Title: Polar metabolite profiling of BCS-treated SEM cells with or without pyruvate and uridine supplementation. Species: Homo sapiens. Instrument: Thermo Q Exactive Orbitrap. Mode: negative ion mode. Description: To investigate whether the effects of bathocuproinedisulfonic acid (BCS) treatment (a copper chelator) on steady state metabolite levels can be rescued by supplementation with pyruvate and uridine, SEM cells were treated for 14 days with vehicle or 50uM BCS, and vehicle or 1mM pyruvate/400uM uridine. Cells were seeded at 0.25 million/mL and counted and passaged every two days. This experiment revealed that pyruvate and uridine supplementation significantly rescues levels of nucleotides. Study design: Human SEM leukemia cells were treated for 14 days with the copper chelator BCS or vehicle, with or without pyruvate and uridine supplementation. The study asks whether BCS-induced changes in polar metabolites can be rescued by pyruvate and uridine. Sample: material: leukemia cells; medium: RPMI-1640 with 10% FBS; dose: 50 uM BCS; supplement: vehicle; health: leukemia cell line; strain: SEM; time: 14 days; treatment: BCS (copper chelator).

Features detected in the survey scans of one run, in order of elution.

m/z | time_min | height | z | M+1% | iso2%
273.072 | 10.74 | 1.4e5 | 1 | 5 | -
314.965 | 10.74 | 1.1e5 | - | - | -
345.058 | 10.74 | 9.7e4 | - | - | -
72.993 | 10.74 | 9.2e4 | - | - | -
308.992 | 10.74 | 8.4e4 | - | - | -
386.969 | 10.74 | 8.2e4 | - | - | -
492.940 | 10.74 | 7.8e4 | - | - | -
159.010 | 10.74 | 7.7e4 | - | - | -
225.061 | 10.74 | 7.3e4 | - | - | -
441.070 | 10.74 | 7.1e4 | - | - | -
350.053 | 10.74 | 6.8e4 | - | - | -
131.071 | 10.74 | 6.7e4 | - | - | -
134.046 | 10.74 | 6.5e4 | - | - | -
206.030 | 10.74 | 6.1e4 | - | - | -
336.887 | 10.74 | 5.9e4 | - | - | -
317.032 | 10.76 | 1.3e6 | 1 | 11 | 2
316.036 | 10.76 | 3.5e5 | - | - | -
135.018 | 10.77 | 2.5e5 | - | - | -
426.069 | 10.77 | 8.9e4 | - | - | -
221.060 | 10.77 | 8.6e4 | - | - | -
412.883 | 10.77 | 7.5e4 | - | - | -
154.003 | 10.77 | 6.0e4 | - | - | -
307.031 | 10.79 | 1.5e5 | - | - | -
236.988 | 10.79 | 1.5e5 | - | - | -
303.035 | 10.79 | 1.3e5 | 1 | 22 | -
100.040 | 10.79 | 7.4e4 | - | - | -
132.974 | 10.79 | 6.9e4 | - | - | -
133.021 | 10.79 | 6.9e4 | - | - | -
257.981 | 10.82 | 1.6e5 | - | - | -
345.023 | 10.82 | 1.2e5 | - | - | -
564.963 | 10.82 | 1.1e5 | - | - | -
343.007 | 10.82 | 1.1e5 | - | - | -
294.983 | 10.82 | 7.3e4 | - | - | -
198.061 | 10.82 | 7.0e4 | - | - | -
102.019 | 10.82 | 6.4e4 | - | - | -
380.064 | 10.84 | 5.3e5 | - | - | -
392.036 | 10.84 | 1.0e5 | - | - | -
321.046 | 10.84 | 7.1e4 | - | - | -
88.988 | 10.87 | 2.5e5 | - | - | -
197.977 | 10.87 | 2.1e5 | - | - | -
389.017 | 10.87 | 1.3e5 | - | - | -
193.035 | 10.87 | 1.2e5 | - | - | -
93.001 | 10.87 | 6.6e4 | - | - | -
406.031 | 10.89 | 1.8e5 | - | - | -
348.956 | 10.89 | 5.9e4 | - | - | -
425.038 | 10.89 | 5.8e5 | 1 | 15 | -
393.012 | 10.89 | 1.5e5 | 1 | 27 | -
424.041 | 10.89 | 1.5e5 | - | - | -
445.053 | 10.91 | 8.5e5 | 1 | 13 | 3
377.013 | 10.91 | 4.3e5 | 1 | 14 | -
326.974 | 10.91 | 2.4e5 | - | - | -
228.996 | 10.92 | 4.3e5 | - | - | -
112.988 | 10.92 | 3.2e5 | - | - | -
89.024 | 10.95 | 9.4e5 | - | - | -
289.033 | 10.95 | 4.5e5 | - | - | -
135.024 | 10.95 | 3.5e5 | - | - | -
157.011 | 10.95 | 2.6e5 | - | - | -
372.003 | 10.95 | 1.5e5 | 1 | 21 | -
328.937 | 10.95 | 1.2e5 | - | - | -
357.970 | 10.95 | 1.2e5 | - | - | -
135.021 | 10.95 | 1.0e5 | - | - | -
249.061 | 10.95 | 7.6e4 | - | - | -
390.955 | 10.97 | 6.7e4 | - | - | -
474.973 | 10.97 | 6.5e4 | - | - | -
261.948 | 10.97 | 1.3e6 | 1 | 8 | 8
135.034 | 10.97 | 4.0e5 | - | - | -
459.000 | 10.97 | 3.2e5 | 1 | 16 | -
365.084 | 10.97 | 2.7e5 | - | - | -
310.988 | 10.97 | 1.7e5 | - | - | -
556.978 | 10.97 | 8.3e4 | - | - | -
217.035 | 10.97 | 8.3e4 | - | - | -
178.992 | 10.97 | 8.0e4 | - | - | -
480.981 | 10.97 | 7.7e4 | - | - | -
145.123 | 10.97 | 6.8e4 | - | - | -
125.007 | 10.97 | 6.0e4 | - | - | -
437.018 | 10.99 | 1.2e6 | 1 | 15 | 5
422.963 | 10.99 | 2.1e5 | 1 | 14 | -
422.976 | 10.99 | 1.6e5 | - | - | -
117.019 | 11.00 | 8.4e5 | - | - | -
135.024 | 11.00 | 5.4e5 | - | - | -
452.991 | 11.00 | 1.6e5 | 1 | 23 | -
135.038 | 11.00 | 9.6e4 | - | - | -
111.020 | 11.00 | 7.3e4 | - | - | -
122.033 | 11.00 | 7.3e4 | - | - | -
497.054 | 11.02 | 1.9e5 | - | - | -
307.047 | 11.02 | 1.5e5 | - | - | -
415.036 | 11.02 | 5.7e5 | 1 | 16 | -
332.062 | 11.02 | 2.8e5 | 1 | 21 | -
438.982 | 11.02 | 2.6e5 | - | - | -
423.254 | 11.02 | 1.1e5 | - | - | -
105.757 | 11.02 | 1.0e5 | - | - | -
250.144 | 11.02 | 9.8e4 | - | - | -
193.008 | 11.02 | 9.6e4 | - | - | -
534.968 | 11.02 | 8.8e4 | - | - | -
164.056 | 11.02 | 8.0e4 | - | - | -
535.036 | 11.02 | 7.4e4 | - | - | -
278.056 | 11.02 | 7.1e4 | - | - | -
149.045 | 11.02 | 6.9e4 | - | - | -
279.051 | 11.04 | 2.3e5 | 1 | 6 | -
457.995 | 11.04 | 1.3e5 | - | - | -
